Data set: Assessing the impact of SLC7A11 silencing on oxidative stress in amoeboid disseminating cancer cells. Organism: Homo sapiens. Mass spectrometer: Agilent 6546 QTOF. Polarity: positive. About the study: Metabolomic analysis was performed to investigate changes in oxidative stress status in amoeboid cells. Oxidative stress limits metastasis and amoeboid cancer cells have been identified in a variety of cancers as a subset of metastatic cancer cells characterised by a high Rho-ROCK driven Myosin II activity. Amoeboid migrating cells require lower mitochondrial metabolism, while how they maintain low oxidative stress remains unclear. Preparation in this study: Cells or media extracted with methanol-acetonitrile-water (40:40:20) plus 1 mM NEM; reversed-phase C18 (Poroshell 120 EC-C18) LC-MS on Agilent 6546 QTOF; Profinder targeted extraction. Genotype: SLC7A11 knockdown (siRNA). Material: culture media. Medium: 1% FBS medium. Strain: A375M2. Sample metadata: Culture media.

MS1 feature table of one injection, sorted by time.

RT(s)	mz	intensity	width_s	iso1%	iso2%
471	659.198	7.5e3	4	-	-
471	385.081	7.4e3	9	-	-
471	631.200	7.4e3	5	-	-
471	498.989	7.4e3	8	-	-
471	304.096	7.2e3	8	-	-
471	456.824	7.2e3	15	-	-
471	505.006	6.6e3	6	-	-
471	555.956	6.6e3	12	-	-
471	440.858	6.4e3	15	-	-
471	264.896	6.4e3	7	-	-
471	462.840	6.2e3	8	-	-
471	120.290	6.1e3	11	-	-
471	541.153	6.0e3	8	-	-
472	204.040	4.0e4	9	11	-
472	370.112	2.0e4	9	-	-
472	104.048	2.0e4	12	-	-
472	556.167	1.2e4	9	-	-
472	584.167	1.1e4	9	-	-
472	385.241	9.3e3	7	-	-
472	485.355	9.0e3	5	-	-
472	385.998	8.2e3	11	-	-
472	231.072	7.5e3	7	-	-
472	407.223	6.7e3	7	-	-
473	120.210	3.0e4	11	-	-
473	117.056	2.1e4	12	-	-
473	320.077	1.5e4	8	-	-
473	227.100	1.2e4	6	-	-
473	234.059	1.0e4	12	-	-
473	249.082	1.0e4	4	-	-
473	250.036	8.0e3	12	-	-
473	445.078	7.3e3	7	-	-
473	192.032	7.0e3	10	-	-
474	405.171	3.7e4	6	27	-
474	188.075	1.9e4	9	-	-
474	353.144	1.8e4	9	-	-
474	590.085	1.6e4	6	35	-
474	364.016	1.5e4	11	-	-
474	596.100	1.5e4	6	33	-
474	391.091	1.4e4	9	29	-
474	319.134	9.0e3	6	-	-
474	772.061	7.1e3	13	52	-
474	477.107	6.7e3	4	-	-
474	442.153	5.9e3	8	-	-
474	750.075	5.8e3	13	-	-
475	204.032	3.6e4	11	-	-
475	401.975	2.4e4	11	-	-
475	200.090	2.1e4	9	-	-
475	353.132	2.1e4	10	36	-
475	417.942	1.1e4	9	-	-
475	331.162	1.1e4	9	36	-
475	577.937	8.9e3	11	-	-
475	190.016	8.7e3	9	-	-
475	572.134	8.5e3	9	-	-
475	540.190	8.3e3	9	-	-
475	788.028	8.0e3	8	-	-
475	583.018	7.4e3	9	-	-
475	531.083	7.1e3	9	-	-
475	599.919	6.9e3	9	-	-
475	794.044	5.9e3	8	-	-
476	518.209	2.3e4	10	-	-
476	567.052	1.9e4	10	29	-
476	397.108	1.7e4	9	-	-
476	148.074	1.6e4	12	-	-
476	535.190	1.6e4	9	-	-
476	545.071	1.3e4	10	-	-
476	458.120	1.0e4	11	36	-
476	118.071	9.4e3	12	-	-
476	611.016	8.3e3	8	32	-
476	210.058	7.4e3	8	-	-
476	617.034	7.1e3	7	-	-
476	520.209	6.2e3	9	-	-
476	529.094	5.9e3	9	-	-
477	451.139	1.3e4	4	-	-
477	517.097	6.3e3	6	-	-
478	451.212	2.8e4	6	25	-
478	407.163	2.3e4	4	30	18
478	505.170	2.1e4	5	35	-
478	116.033	1.7e4	5	-	-
478	224.087	1.7e4	9	-	-
478	445.122	1.4e4	6	-	-
478	477.988	1.2e4	9	-	-
478	462.022	1.1e4	6	-	-
478	113.059	1.1e4	6	-	-
478	156.100	1.0e4	5	-	-
478	484.005	8.1e3	5	-	-
478	697.097	7.8e3	4	-	-
478	174.111	7.7e3	6	-	-
478	418.060	7.3e3	8	-	-
478	374.911	7.0e3	20	-	-
478	675.929	6.5e3	9	-	-
478	429.145	6.4e3	4	-	-
479	456.006	3.2e4	10	14	-
479	653.133	2.1e4	4	23	-
479	128.001	2.1e4	9	-	-
479	495.116	1.7e4	8	23	16
479	418.047	1.6e4	9	28	-
479	160.095	1.5e4	5	-	-
479	609.987	1.4e4	8	-	-
479	499.153	1.4e4	5	-	-
479	467.691	1.4e4	5	51	-
479	440.038	1.3e4	9	-	-
479	631.967	1.3e4	9	-	-
479	458.685	1.3e4	5	54	-
479	675.112	1.2e4	5	22	-
479	512.151	1.0e4	8	32	-
479	653.949	9.8e3	9	-	-
479	691.080	9.4e3	5	-	-
479	934.372	9.0e3	5	51	-
479	112.074	7.6e3	5	-	-
479	153.051	7.6e3	9	-	-
479	146.059	7.2e3	15	-	-
479	200.057	7.0e3	9	-	-
479	262.113	6.8e3	8	-	-
479	696.280	6.3e3	3	-	-
479	496.183	6.2e3	9	-	-
479	112.036	6.1e3	7	-	-
480	471.972	1.3e4	9	-	-
480	518.167	7.6e3	10	-	-
480	180.061	7.1e3	9	-	-
481	371.200	1.7e4	11	22	-
481	150.076	1.7e4	5	-	-
481	474.699	9.1e3	5	68	-
481	597.239	8.5e3	7	-	-
481	471.106	7.3e3	5	-	-
481	176.090	6.4e3	7	-	-
481	475.210	5.9e3	5	-	-
482	267.092	2.8e4	6	16	-
482	174.147	9.1e3	4	-	-
482	261.087	9.1e3	11	-	-
482	217.102	8.3e3	13	-	-
482	182.077	7.9e3	4	-	-
482	192.062	7.7e3	9	-	-
483	199.069	2.2e4	12	13	-
483	204.037	1.4e4	8	-	-
483	153.064	7.4e3	9	-	-
483	647.933	6.5e3	9	-	-
483	231.081	6.4e3	6	-	-
484	307.093	1.2e4	5	-	-
484	329.075	1.1e4	6	-	-
484	169.131	1.0e4	5	-	-
484	138.090	9.9e3	5	-	-
484	595.253	8.1e3	9	-	-
484	183.148	7.6e3	4	-	-
484	269.108	5.8e3	11	-	-
485	143.080	1.1e4	13	-	-
485	385.240	6.9e3	6	-	-
486	276.129	4.0e4	4	-	-
486	277.089	1.1e4	13	19	-
486	155.080	9.7e3	7	-	-
486	110.059	7.3e3	38	-	-
486	398.047	6.8e3	6	-	-
487	130.064	1.6e4	6	-	-
487	247.072	1.5e4	6	-	-
487	253.079	1.3e4	7	-	-
487	291.036	1.2e4	6	-	-
487	184.005	1.1e4	6	-	-
487	341.129	1.1e4	15	-	-
487	174.020	1.0e4	6	-	-
487	132.010	9.1e3	5	-	-
487	460.981	8.2e3	5	-	-
487	273.093	7.4e3	8	-	-
488	321.141	2.5e4	5	-	-
488	102.090	2.3e4	6	-	-
488	485.354	2.2e4	5	26	-
488	335.093	6.6e3	8	-	-
488	150.054	6.3e3	11	-	-
489	106.064	1.5e4	9	-	-
489	247.105	1.4e4	9	26	-
489	122.059	1.2e4	9	-	-
489	279.122	1.1e4	10	16	-
489	309.152	7.6e3	6	-	-
489	250.150	7.1e3	6	-	-
489	275.100	6.2e3	18	-	-
490	134.059	3.4e4	9	11	-
490	428.825	2.2e4	41	-	-
490	144.064	1.6e4	5	-	-
490	121.050	7.4e3	12	-	-
490	198.071	7.4e3	6	-	-
491	151.061	2.6e4	9	-	-
491	249.121	1.7e4	9	20	-
491	291.131	1.4e4	8	22	-
491	161.017	7.4e3	10	-	-
491	235.105	6.3e3	11	-	-
491	230.888	6.1e3	40	-	-
491	136.930	6.1e3	26	-	-
491	283.125	5.9e3	14	-	-
492	123.067	1.2e4	9	-	-
492	588.820	6.6e3	28	-	-
492	352.944	6.3e3	12	-	-
492	102.942	5.8e3	39	-	-
493	317.110	2.7e4	6	22	-
493	180.928	1.4e4	40	-	-
493	304.093	1.1e4	13	-	-
493	160.074	8.6e3	11	-	-
493	376.114	7.4e3	5	-	-
494	176.970	4.1e4	40	-	-
494	455.116	1.4e4	7	20	10
494	239.965	8.3e3	40	-	-
494	256.098	6.8e3	37	-	-
495	181.095	2.4e4	25	-	-
